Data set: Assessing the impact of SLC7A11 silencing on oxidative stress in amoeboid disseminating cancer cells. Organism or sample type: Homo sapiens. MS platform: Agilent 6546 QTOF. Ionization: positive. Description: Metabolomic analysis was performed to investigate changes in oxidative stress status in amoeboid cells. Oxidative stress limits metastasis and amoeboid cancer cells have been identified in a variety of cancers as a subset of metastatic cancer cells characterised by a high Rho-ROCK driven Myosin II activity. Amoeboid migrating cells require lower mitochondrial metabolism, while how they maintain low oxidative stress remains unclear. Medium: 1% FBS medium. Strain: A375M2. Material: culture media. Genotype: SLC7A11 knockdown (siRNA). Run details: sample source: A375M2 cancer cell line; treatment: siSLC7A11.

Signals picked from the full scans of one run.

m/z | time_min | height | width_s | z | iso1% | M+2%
126.127 | 0.49 | 5.2e4 | 17 | 1 | 11 | -
218.938 | 0.94 | 5.8e4 | 29 | - | - | -
246.933 | 0.94 | 4.9e4 | 28 | 1 | 5 | -
376.891 | 0.96 | 5.9e4 | 28 | 1 | 4 | -
352.933 | 1.64 | 1.2e5 | 42 | - | - | -
176.970 | 1.66 | 7.1e5 | 47 | - | - | -
158.960 | 1.69 | 7.4e5 | 54 | - | - | -
140.949 | 1.71 | 1.0e5 | 56 | - | - | -
198.952 | 1.74 | 2.4e5 | 77 | - | - | -
550.874 | 1.77 | 6.6e4 | 56 | - | - | -
374.911 | 1.82 | 9.4e4 | 66 | - | - | -
566.843 | 1.97 | 1.3e5 | 78 | 1 | 6 | -
390.880 | 2.21 | 2.1e5 | 86 | - | - | -
374.903 | 2.52 | 6.0e4 | 13 | - | - | -
196.906 | 2.69 | 3.2e5 | 6 | 1 | 1 | 1
428.827 | 2.69 | 1.1e5 | 4 | - | - | -
180.929 | 2.69 | 5.0e4 | 10 | 1 | 16 | 12
118.920 | 2.71 | 2.8e5 | 7 | - | - | -
116.941 | 2.71 | 1.0e5 | 7 | - | - | -
102.925 | 2.71 | 1.0e5 | 8 | - | - | -
252.864 | 2.72 | 6.0e4 | 8 | - | - | -
117.930 | 2.72 | 5.3e4 | 6 | - | - | -
298.869 | 2.74 | 1.4e5 | 11 | - | - | -
282.891 | 2.74 | 7.0e4 | 13 | 1 | 15 | 16
174.877 | 2.74 | 4.9e4 | 10 | - | - | -
214.917 | 2.82 | 4.9e5 | 15 | 1 | 4 | 2
140.916 | 2.82 | 1.5e5 | 10 | 1 | 2 | 2
344.874 | 2.82 | 4.6e4 | 9 | 1 | 9 | -
198.939 | 2.84 | 2.4e5 | 10 | 1 | 17 | 19
263.145 | 2.84 | 1.3e5 | 11 | 1 | 12 | -
182.961 | 2.86 | 9.3e4 | 9 | - | - | -
221.123 | 2.86 | 5.4e4 | 11 | 1 | 10 | -
108.961 | 2.86 | 4.9e4 | 8 | - | - | -
220.873 | 2.91 | 6.2e4 | 4 | - | - | -
164.919 | 2.96 | 6.0e4 | 5 | - | - | -
600.280 | 3.01 | 7.9e4 | 4 | 1 | 27 | -
191.076 | 3.02 | 1.9e5 | 4 | - | - | -
582.269 | 3.02 | 4.5e4 | 4 | 1 | 24 | -
191.039 | 3.17 | 1.3e5 | 4 | 1 | 8 | -
203.052 | 3.29 | 4.2e5 | 12 | 1 | 8 | 2
104.106 | 3.31 | 2.4e5 | 7 | 1 | 6 | -
685.278 | 3.32 | 4.4e4 | 5 | 1 | 31 | 13
118.086 | 3.34 | 1.3e5 | 11 | 1 | 5 | 1
162.112 | 3.39 | 5.4e4 | 6 | 1 | 11 | -
122.071 | 3.41 | 5.9e5 | 8 | 1 | 7 | -
144.047 | 3.41 | 2.4e5 | 8 | 1 | 8 | 5
113.029 | 3.41 | 4.8e4 | 8 | 1 | 6 | 6
365.104 | 3.42 | 1.4e5 | 12 | 1 | 16 | 4
114.065 | 3.46 | 2.1e5 | 6 | 1 | 7 | -
745.303 | 3.47 | 8.3e4 | 7 | 1 | 34 | 13
767.285 | 3.47 | 4.9e4 | 6 | 1 | 35 | 12
132.076 | 3.49 | 1.4e5 | 5 | 1 | 4 | -
116.070 | 3.52 | 6.0e4 | 6 | 1 | 8 | -
452.079 | 3.54 | 2.4e5 | 4 | 1 | 15 | 11
430.097 | 3.54 | 2.1e5 | 4 | 1 | 16 | 11
203.149 | 3.54 | 1.3e5 | 4 | 1 | 10 | -
527.156 | 3.54 | 1.1e5 | 4 | 1 | 23 | -
474.060 | 3.54 | 8.7e4 | 3 | 1 | 17 | -
146.117 | 3.54 | 6.1e4 | 4 | - | - | -
301.055 | 3.54 | 6.1e4 | 4 | 1 | 10 | 14
158.128 | 3.54 | 6.0e4 | 4 | - | - | -
496.042 | 3.54 | 5.7e4 | 3 | - | - | -
518.024 | 3.54 | 4.5e4 | 3 | - | - | -
366.085 | 3.56 | 4.4e4 | 3 | - | - | -
362.194 | 3.57 | 1.8e5 | 4 | 1 | 17 | -
569.181 | 3.57 | 1.4e5 | 4 | 1 | 22 | 7
490.122 | 3.57 | 1.2e5 | 8 | 1 | 16 | 10
130.049 | 3.57 | 7.1e4 | 11 | 1 | 7 | -
130.085 | 3.57 | 4.6e4 | 7 | 1 | 10 | -
110.070 | 3.57 | 4.5e4 | 4 | - | - | -
344.103 | 3.57 | 4.4e4 | 4 | - | - | -
182.051 | 3.59 | 6.4e4 | 9 | 1 | 4 | 7
361.079 | 3.59 | 5.3e4 | 8 | - | - | -
180.035 | 3.62 | 5.3e4 | 9 | 1 | 5 | 5
619.164 | 3.64 | 1.7e6 | 9 | 1 | 21 | 11
601.153 | 3.64 | 1.2e5 | 8 | 1 | 24 | -
1237.319 | 3.64 | 8.8e4 | 8 | 1 | 55 | 31
618.162 | 3.66 | 8.2e4 | 9 | - | - | -
209.127 | 3.67 | 4.3e5 | 8 | 1 | 13 | 1
272.159 | 3.67 | 1.9e5 | 11 | 1 | 15 | 2
641.145 | 3.69 | 4.9e5 | 6 | 1 | 21 | 13
663.127 | 3.69 | 9.7e4 | 7 | 1 | 22 | 12
657.112 | 3.69 | 6.0e4 | 6 | 1 | 25 | 16
685.108 | 3.71 | 5.2e4 | 6 | 1 | 23 | 14
100.021 | 3.72 | 1.0e5 | 8 | 1 | 6 | 7
146.026 | 3.72 | 7.2e4 | 9 | 1 | 6 | 6
257.977 | 3.79 | 5.8e4 | 8 | 1 | 9 | 8
203.051 | 3.84 | 2.0e5 | 15 | 1 | 9 | 2
273.111 | 3.84 | 7.0e4 | 8 | 1 | 12 | -
295.092 | 3.84 | 5.6e4 | 10 | 1 | 13 | -
162.049 | 3.86 | 1.3e5 | 12 | 1 | 7 | 1
122.070 | 3.96 | 7.0e4 | 23 | 1 | 9 | -
100.021 | 4.16 | 5.0e4 | 5 | - | - | -
146.026 | 4.16 | 4.4e4 | 5 | - | - | -
294.141 | 4.17 | 1.0e5 | 5 | 1 | 18 | -
130.085 | 4.17 | 7.6e4 | 5 | 1 | 6 | -
663.126 | 4.17 | 6.6e4 | 10 | 1 | 23 | 15
272.159 | 4.19 | 7.1e5 | 5 | 1 | 13 | 2
209.127 | 4.19 | 6.9e5 | 6 | 1 | 13 | 1
123.055 | 4.19 | 2.8e5 | 5 | 1 | 8 | -
255.132 | 4.19 | 6.3e4 | 6 | 1 | 17 | -
281.123 | 4.19 | 6.2e4 | 5 | 1 | 13 | -
226.154 | 4.19 | 6.2e4 | 6 | 1 | 12 | -
1237.319 | 4.22 | 1.2e5 | 6 | 1 | 48 | 31
1259.300 | 4.22 | 5.4e4 | 6 | 1 | 43 | 28
619.164 | 4.24 | 1.7e6 | 7 | 1 | 21 | 11
601.153 | 4.24 | 8.8e4 | 8 | 1 | 22 | 12
618.162 | 4.24 | 8.2e4 | 7 | - | - | -
490.121 | 4.24 | 7.7e4 | 7 | 1 | 18 | 14
133.031 | 4.24 | 5.6e4 | 7 | 1 | 6 | -
641.145 | 4.26 | 3.8e5 | 9 | 1 | 20 | 13
361.079 | 4.26 | 5.9e4 | 7 | 1 | 9 | 12
182.051 | 4.26 | 4.9e4 | 5 | - | - | -
180.036 | 4.26 | 4.7e4 | 6 | - | - | -
152.070 | 4.27 | 2.2e6 | 6 | 1 | 9 | 1
134.059 | 4.27 | 1.5e6 | 6 | 1 | 9 | 1
124.075 | 4.27 | 6.7e5 | 5 | 1 | 7 | -
170.080 | 4.27 | 2.1e5 | 6 | 1 | 9 | 2
106.064 | 4.27 | 1.4e5 | 6 | - | - | -
314.206 | 4.27 | 7.1e4 | 6 | 1 | 21 | -
123.067 | 4.27 | 7.0e4 | 6 | - | - | -
657.111 | 4.27 | 6.9e4 | 7 | 1 | 31 | 16
489.063 | 4.27 | 4.4e4 | 5 | 1 | 20 | -
102.054 | 4.29 | 5.3e4 | 12 | 1 | 7 | 6
130.049 | 4.31 | 1.0e6 | 6 | 1 | 6 | 1
152.031 | 4.31 | 5.9e4 | 6 | 1 | 7 | -
269.043 | 4.31 | 5.8e4 | 7 | 1 | 14 | -
426.080 | 4.32 | 3.3e5 | 7 | 1 | 18 | 4
297.038 | 4.32 | 3.0e5 | 7 | 1 | 14 | 2
410.102 | 4.32 | 1.3e5 | 7 | 1 | 31 | 19
555.121 | 4.32 | 8.0e4 | 7 | 1 | 23 | 7
251.032 | 4.32 | 4.3e4 | 7 | 1 | 14 | -
174.013 | 4.34 | 1.8e5 | 7 | 1 | 8 | -
140.001 | 4.34 | 9.9e4 | 9 | 1 | 4 | -
121.991 | 4.34 | 7.2e4 | 9 | - | - | -
130.097 | 4.34 | 6.9e4 | 23 | 1 | 7 | -
448.061 | 4.34 | 6.8e4 | 6 | 1 | 18 | -
300.187 | 4.36 | 1.5e5 | 19 | - | - | -
167.996 | 4.36 | 9.6e4 | 10 | 1 | 8 | -
319.019 | 4.36 | 7.7e4 | 7 | 1 | 13 | 3
411.030 | 4.36 | 7.3e4 | 6 | 1 | 22 | 6
325.036 | 4.36 | 6.8e4 | 6 | 1 | 11 | -
201.086 | 4.36 | 6.8e4 | 7 | 1 | 11 | -
155.081 | 4.37 | 8.7e5 | 9 | 1 | 8 | 9
368.074 | 4.37 | 5.5e4 | 6 | 1 | 15 | -
126.054 | 4.39 | 4.1e5 | 9 | 1 | 7 | 1
113.070 | 4.39 | 1.0e5 | 10 | 1 | 8 | 10
245.049 | 4.39 | 9.7e4 | 8 | 1 | 11 | -
300.165 | 4.49 | 3.1e6 | 25 | 1 | 16 | 2
241.117 | 4.49 | 1.1e5 | 25 | 1 | 15 | 2
322.147 | 4.49 | 1.0e5 | 17 | 1 | 15 | -
195.112 | 4.51 | 4.1e5 | 24 | 1 | 13 | 1
569.181 | 4.96 | 5.7e4 | 4 | 1 | 19 | 9
185.091 | 4.99 | 2.7e5 | 23 | 1 | 11 | 2
128.985 | 4.99 | 8.2e4 | 20 | - | - | -
275.060 | 5.01 | 5.0e4 | 14 | 1 | 15 | -
100.990 | 5.04 | 4.6e4 | 16 | - | - | -
110.975 | 5.04 | 4.6e4 | 12 | - | - | -
226.044 | 5.06 | 4.3e4 | 25 | - | - | -
272.159 | 5.26 | 3.6e5 | 13 | 1 | 15 | 2
209.127 | 5.26 | 2.8e5 | 14 | 1 | 14 | 2
204.062 | 5.27 | 7.7e4 | 41 | 1 | 14 | -
133.031 | 5.29 | 4.7e4 | 9 | 1 | 7 | -
395.990 | 5.29 | 4.3e4 | 44 | - | - | -
121.064 | 5.37 | 1.3e5 | 38 | - | - | -
136.075 | 5.39 | 1.9e6 | 38 | 1 | 9 | 1
123.043 | 5.39 | 1.2e6 | 39 | 1 | 8 | -
137.059 | 5.39 | 6.6e4 | 36 | - | - | -
119.048 | 5.41 | 6.4e5 | 35 | 1 | 9 | -
118.064 | 5.41 | 8.5e4 | 37 | - | - | -
109.064 | 5.41 | 7.1e4 | 38 | 1 | 11 | -
165.054 | 5.42 | 4.9e5 | 34 | 1 | 12 | 1
105.044 | 5.42 | 9.8e4 | 37 | - | - | -
103.053 | 5.42 | 7.8e4 | 36 | - | - | -
147.043 | 5.44 | 2.3e5 | 37 | - | - | -
100.021 | 5.44 | 1.0e5 | 20 | - | - | -
182.080 | 5.46 | 4.1e5 | 28 | 1 | 11 | 1
206.051 | 5.46 | 1.9e5 | 19 | 1 | 7 | 6
146.026 | 5.46 | 1.2e5 | 20 | 1 | 8 | 7
107.048 | 5.46 | 1.0e5 | 37 | - | - | -
230.048 | 5.46 | 5.8e4 | 20 | - | - | -
165.025 | 5.46 | 4.9e4 | 19 | 1 | 5 | -
252.056 | 5.47 | 3.3e5 | 17 | 1 | 9 | 5
274.038 | 5.47 | 1.4e5 | 16 | - | - | -
123.053 | 5.49 | 2.3e5 | 22 | 1 | 8 | 3
169.096 | 5.61 | 5.2e4 | 64 | - | - | -
118.920 | 5.84 | 6.1e4 | 47 | - | - | -
214.917 | 5.87 | 1.3e5 | 53 | 1 | 3 | -
196.906 | 5.89 | 9.6e4 | 55 | - | - | -
158.960 | 5.89 | 5.1e4 | 46 | - | - | -
390.880 | 5.92 | 4.5e4 | 53 | - | - | -
155.081 | 6.06 | 2.0e5 | 12 | 1 | 10 | 11
126.054 | 6.07 | 2.4e5 | 48 | 1 | 8 | -
406.943 | 6.09 | 9.0e4 | 13 | 1 | 9 | -
215.015 | 6.11 | 1.6e5 | 8 | 1 | 10 | 3
423.006 | 6.11 | 4.3e4 | 8 | 1 | 14 | 5
198.952 | 6.12 | 5.8e4 | 73 | - | - | -
176.970 | 6.14 | 4.7e4 | 45 | - | - | -
209.100 | 6.36 | 4.5e4 | 11 | - | - | -
171.112 | 6.39 | 5.1e4 | 44 | 1 | 12 | -
343.959 | 6.41 | 5.6e4 | 12 | 1 | 9 | -
130.049 | 6.42 | 3.3e5 | 45 | 1 | 6 | 1
152.031 | 6.44 | 4.9e4 | 11 | 1 | 7 | -
132.101 | 6.47 | 2.7e5 | 23 | 1 | 8 | -
220.934 | 6.47 | 5.1e4 | 45 | - | - | -
346.011 | 6.64 | 6.6e4 | 19 | 1 | 13 | -
316.086 | 6.67 | 8.4e4 | 24 | - | - | -
310.076 | 6.67 | 5.2e4 | 20 | 1 | 15 | 6
294.104 | 6.69 | 2.3e6 | 21 | 1 | 13 | 2
226.117 | 6.69 | 1.9e5 | 46 | 1 | 14 | 2
156.064 | 6.69 | 1.0e5 | 46 | - | - | -
209.091 | 6.71 | 7.9e5 | 46 | 1 | 10 | -
255.096 | 6.71 | 4.8e5 | 45 | 1 | 14 | 2
272.122 | 6.71 | 3.4e5 | 44 | 1 | 14 | 2
181.096 | 6.71 | 1.3e5 | 46 | - | - | -
565.219 | 6.71 | 5.9e4 | 17 | 1 | 28 | 7
314.205 | 6.71 | 4.3e4 | 5 | 1 | 16 | -
152.070 | 6.72 | 1.0e6 | 5 | 1 | 9 | 1
134.059 | 6.72 | 4.4e5 | 5 | 1 | 10 | -
170.080 | 6.72 | 2.5e5 | 5 | 1 | 11 | -
124.075 | 6.72 | 1.7e5 | 5 | 1 | 8 | -
198.086 | 6.72 | 1.1e5 | 6 | - | - | -
559.138 | 6.72 | 6.6e4 | 5 | 1 | 20 | 13
185.091 | 6.72 | 5.8e4 | 8 | 1 | 10 | -
106.064 | 6.74 | 4.4e4 | 5 | - | - | -
601.152 | 6.76 | 3.2e5 | 5 | 1 | 20 | 13
679.187 | 6.76 | 6.3e4 | 4 | 1 | 22 | -
1237.318 | 6.79 | 1.6e5 | 5 | 1 | 54 | 31
619.164 | 6.81 | 2.5e6 | 6 | 1 | 21 | 12
490.121 | 6.81 | 1.6e5 | 6 | 1 | 16 | 11
618.162 | 6.81 | 1.2e5 | 7 | - | - | -
361.079 | 6.81 | 1.1e5 | 6 | 1 | 10 | 10
541.127 | 6.81 | 8.2e4 | 7 | 1 | 22 | 14
412.086 | 6.81 | 7.1e4 | 6 | 1 | 16 | 14
180.035 | 6.81 | 7.0e4 | 6 | 1 | 6 | 7
182.051 | 6.81 | 6.1e4 | 6 | - | - | -
231.042 | 6.81 | 5.5e4 | 6 | - | - | -
300.165 | 6.83 | 2.3e6 | 5 | 1 | 15 | 2
195.111 | 6.83 | 3.1e5 | 5 | 1 | 12 | -
241.117 | 6.83 | 7.6e4 | 5 | 1 | 12 | -
311.093 | 6.83 | 6.6e4 | 7 | 1 | 14 | 7
641.144 | 6.84 | 3.0e5 | 5 | 1 | 21 | 12
657.110 | 6.84 | 7.3e4 | 6 | 1 | 23 | 13
781.214 | 6.84 | 5.2e4 | 4 | 1 | 30 | 15
138.065 | 6.86 | 4.5e5 | 5 | 1 | 7 | 1
198.086 | 6.86 | 3.0e5 | 6 | 1 | 10 | 1
211.106 | 6.86 | 3.0e5 | 7 | 1 | 13 | 1
180.075 | 6.86 | 8.2e4 | 6 | 1 | 10 | -
193.096 | 6.86 | 5.9e4 | 7 | 1 | 12 | -
156.076 | 6.89 | 1.4e5 | 9 | 1 | 8 | -
206.051 | 6.91 | 9.6e4 | 6 | 1 | 8 | 5
162.065 | 6.91 | 8.3e4 | 7 | 1 | 11 | -
100.021 | 6.91 | 4.7e4 | 6 | - | - | -
146.026 | 6.91 | 4.5e4 | 7 | - | - | -
281.123 | 6.93 | 3.0e6 | 7 | 1 | 15 | 2
235.117 | 6.93 | 2.4e6 | 7 | 1 | 13 | 1
109.063 | 6.93 | 2.5e5 | 7 | - | - | -
110.070 | 6.93 | 2.4e5 | 10 | 1 | 7 | -
252.056 | 6.93 | 2.1e5 | 6 | 1 | 9 | 5
274.038 | 6.93 | 8.2e4 | 6 | 1 | 9 | 6
237.131 | 6.93 | 4.8e4 | 7 | 1 | 15 | -
136.075 | 6.94 | 7.2e5 | 5 | 1 | 9 | -
123.043 | 6.94 | 4.3e5 | 5 | 1 | 9 | -
119.048 | 6.94 | 2.3e5 | 5 | 1 | 13 | -
165.053 | 6.94 | 1.7e5 | 5 | 1 | 11 | -
182.080 | 6.94 | 1.3e5 | 5 | 1 | 11 | -
147.043 | 6.94 | 7.9e4 | 5 | 1 | 11 | 9
121.064 | 6.94 | 5.0e4 | 5 | - | - | -
301.141 | 6.99 | 8.7e4 | 10 | 1 | 15 | -
432.235 | 6.99 | 5.3e4 | 9 | 1 | 25 | -
294.104 | 7.01 | 2.7e6 | 5 | 1 | 14 | 2
255.096 | 7.01 | 5.5e5 | 5 | 1 | 13 | -
130.049 | 7.01 | 2.9e5 | 7 | 1 | 7 | 1
126.054 | 7.01 | 2.9e5 | 7 | 1 | 8 | -
156.064 | 7.01 | 1.5e5 | 7 | 1 | 10 | -
110.059 | 7.01 | 5.9e4 | 6 | 1 | 9 | -
565.218 | 7.01 | 5.8e4 | 5 | 1 | 27 | -
277.077 | 7.01 | 4.6e4 | 7 | 1 | 15 | -
209.091 | 7.03 | 1.0e6 | 5 | 1 | 12 | -
198.086 | 7.03 | 7.8e5 | 4 | 1 | 9 | -
138.065 | 7.03 | 3.7e5 | 4 | 1 | 8 | 1
272.122 | 7.03 | 3.2e5 | 5 | 1 | 13 | 2
226.117 | 7.03 | 2.0e5 | 6 | 1 | 16 | -
180.075 | 7.03 | 9.4e4 | 4 | 1 | 10 | -
316.086 | 7.03 | 9.0e4 | 6 | 1 | 12 | -
314.180 | 7.03 | 4.5e4 | 6 | 1 | 18 | -
346.010 | 7.06 | 6.7e4 | 22 | 1 | 11 | -
276.142 | 7.06 | 4.4e4 | 16 | 1 | 16 | -
555.143 | 7.08 | 5.0e4 | 6 | 1 | 23 | 11
281.123 | 7.09 | 1.6e6 | 6 | 1 | 13 | -
235.117 | 7.09 | 1.3e6 | 6 | - | - | -
303.104 | 7.09 | 1.6e5 | 6 | 1 | 16 | 2
109.063 | 7.09 | 1.3e5 | 6 | - | - | -
211.106 | 7.11 | 3.1e5 | 9 | 1 | 12 | 2
279.093 | 7.11 | 1.6e5 | 8 | 1 | 15 | 3
257.111 | 7.11 | 1.1e5 | 9 | 1 | 15 | -
193.095 | 7.11 | 7.1e4 | 8 | 1 | 11 | -
295.138 | 7.16 | 6.6e5 | 5 | 1 | 14 | 2
249.133 | 7.16 | 2.2e5 | 5 | 1 | 16 | -
267.093 | 7.19 | 4.9e5 | 8 | 1 | 12 | 2
252.056 | 7.19 | 2.5e5 | 6 | 1 | 9 | 5
206.051 | 7.19 | 2.2e5 | 6 | 1 | 8 | 6
146.026 | 7.19 | 1.5e5 | 7 | 1 | 7 | 6
274.038 | 7.19 | 1.5e5 | 6 | 1 | 9 | 6
132.101 | 7.19 | 1.4e5 | 23 | - | - | -
198.952 | 7.19 | 7.0e4 | 28 | - | - | -
165.025 | 7.19 | 6.7e4 | 7 | - | - | -
118.016 | 7.19 | 5.9e4 | 6 | - | - | -
245.111 | 7.21 | 3.7e5 | 7 | 1 | 12 | 2
100.021 | 7.21 | 1.5e5 | 7 | 1 | 5 | 4
200.110 | 7.21 | 7.8e4 | 21 | - | - | -
159.064 | 7.21 | 4.8e4 | 6 | 1 | 12 | -
218.137 | 7.23 | 3.1e5 | 6 | 1 | 13 | 2
328.196 | 7.26 | 2.1e5 | 11 | 1 | 18 | 4
195.111 | 7.28 | 3.0e6 | 14 | 1 | 12 | 1
241.117 | 7.28 | 6.7e5 | 7 | 1 | 12 | 2
126.054 | 7.28 | 4.2e5 | 17 | - | - | -
184.041 | 7.28 | 3.4e5 | 7 | 1 | 10 | 6
615.168 | 7.28 | 4.3e4 | 6 | 1 | 23 | 12
299.119 | 7.29 | 6.5e4 | 6 | 1 | 10 | -
167.080 | 7.29 | 4.3e4 | 14 | 1 | 10 | -
694.227 | 7.31 | 7.2e4 | 5 | 1 | 29 | 13
199.115 | 7.33 | 4.6e4 | 7 | 1 | 19 | -
199.106 | 7.36 | 7.5e5 | 15 | - | - | -
181.096 | 7.36 | 4.3e5 | 6 | 1 | 11 | 1
100.075 | 7.36 | 2.1e5 | 16 | 1 | 7 | -
227.101 | 7.36 | 1.3e5 | 16 | - | - | -
171.111 | 7.36 | 1.1e5 | 16 | 1 | 9 | -
459.021 | 7.36 | 4.8e4 | 21 | 1 | 13 | -
206.051 | 7.38 | 1.4e5 | 5 | 1 | 6 | 7
100.021 | 7.38 | 1.0e5 | 5 | - | - | -
146.026 | 7.38 | 1.0e5 | 5 | - | - | -
252.056 | 7.38 | 9.7e4 | 5 | - | - | -
165.028 | 7.38 | 4.3e4 | 7 | - | - | -
204.038 | 7.39 | 8.2e4 | 7 | - | - | -
263.098 | 7.43 | 2.2e6 | 15 | 1 | 13 | 2
247.073 | 7.44 | 9.5e5 | 9 | 1 | 11 | 6
202.052 | 7.44 | 2.7e5 | 9 | 1 | 10 | 8
285.078 | 7.44 | 5.2e4 | 6 | - | - | -
230.047 | 7.46 | 1.7e6 | 13 | 1 | 11 | 5
113.005 | 7.46 | 3.2e5 | 8 | 1 | 9 | 5
269.055 | 7.46 | 2.0e5 | 12 | - | - | -
128.070 | 7.46 | 1.4e5 | 11 | - | - | -
460.982 | 7.46 | 7.7e4 | 10 | 1 | 15 | 9
159.029 | 7.46 | 5.6e4 | 9 | 1 | 15 | -
285.020 | 7.46 | 5.3e4 | 10 | 1 | 13 | 9
531.085 | 7.46 | 5.1e4 | 7 | 1 | 23 | 14
127.060 | 7.46 | 4.9e4 | 18 | - | - | -
265.090 | 7.46 | 4.5e4 | 6 | 1 | 14 | -
376.145 | 7.48 | 6.9e5 | 8 | 1 | 17 | 3
295.088 | 7.48 | 5.3e4 | 5 | 1 | 12 | -
137.045 | 7.48 | 4.9e4 | 7 | - | - | -
305.083 | 7.48 | 4.5e4 | 5 | 1 | 13 | -
354.163 | 7.49 | 2.4e5 | 10 | 1 | 22 | 4
322.135 | 7.49 | 1.4e5 | 7 | 1 | 17 | -
265.127 | 7.51 | 6.5e4 | 7 | 1 | 15 | -
177.101 | 7.51 | 6.0e4 | 9 | 1 | 15 | -
214.916 | 7.53 | 1.0e5 | 19 | - | - | -
196.906 | 7.53 | 7.5e4 | 18 | - | - | -
209.127 | 7.53 | 7.4e4 | 5 | - | - | -
118.920 | 7.53 | 4.5e4 | 17 | - | - | -
160.074 | 7.54 | 7.9e5 | 6 | 1 | 11 | 1
328.098 | 7.54 | 9.4e4 | 7 | - | - | -
257.054 | 7.54 | 6.5e4 | 4 | - | - | -
130.064 | 7.56 | 1.3e5 | 4 | 1 | 10 | -
132.080 | 7.56 | 4.7e4 | 5 | - | - | -
300.153 | 7.58 | 4.3e4 | 10 | 1 | 14 | -
201.068 | 7.59 | 1.7e6 | 10 | 1 | 10 | 5
158.026 | 7.59 | 7.5e5 | 9 | - | - | -
329.079 | 7.59 | 4.4e5 | 6 | 1 | 14 | 6
212.036 | 7.59 | 4.4e5 | 9 | 1 | 12 | 5
186.057 | 7.59 | 7.6e4 | 11 | 1 | 10 | 6
307.098 | 7.61 | 2.9e6 | 9 | 1 | 12 | 5
290.071 | 7.61 | 7.3e5 | 9 | 1 | 12 | 5
613.188 | 7.61 | 1.3e5 | 5 | 1 | 24 | -
306.096 | 7.61 | 7.3e4 | 9 | - | - | -
434.124 | 7.63 | 5.2e4 | 10 | 1 | 23 | -
744.210 | 7.64 | 3.7e6 | 8 | 1 | 28 | 13
130.049 | 7.64 | 2.1e5 | 9 | 1 | 7 | -
209.090 | 7.64 | 2.0e5 | 10 | 1 | 14 | -
743.208 | 7.64 | 1.9e5 | 8 | - | - | -
615.168 | 7.64 | 1.8e5 | 9 | 1 | 23 | 11
490.121 | 7.64 | 1.7e5 | 9 | 1 | 18 | 13
255.095 | 7.64 | 1.6e5 | 9 | 1 | 14 | 3
372.608 | 7.64 | 1.5e5 | 10 | 2 | 34 | -
361.079 | 7.64 | 1.3e5 | 9 | 1 | 9 | 10
278.569 | 7.64 | 1.3e5 | 10 | 2 | 24 | -
1487.411 | 7.64 | 9.2e4 | 7 | 1 | 66 | 35
666.173 | 7.64 | 7.6e4 | 10 | 1 | 27 | 14
180.035 | 7.64 | 6.8e4 | 9 | - | - | -
436.139 | 7.64 | 6.8e4 | 9 | 1 | 19 | 8
311.092 | 7.64 | 6.4e4 | 10 | 1 | 14 | -
182.051 | 7.64 | 6.0e4 | 9 | 1 | 7 | -
143.080 | 7.64 | 5.2e4 | 10 | - | - | -
238.022 | 7.64 | 5.1e4 | 9 | 1 | 8 | 11
412.085 | 7.64 | 4.9e4 | 9 | 1 | 20 | 14
142.031 | 7.64 | 4.8e4 | 11 | 1 | 8 | -
246.045 | 7.64 | 4.8e4 | 10 | - | - | -
745.265 | 7.64 | 4.7e4 | 8 | 1 | 45 | -
487.241 | 7.66 | 4.9e5 | 12 | 1 | 23 | 5
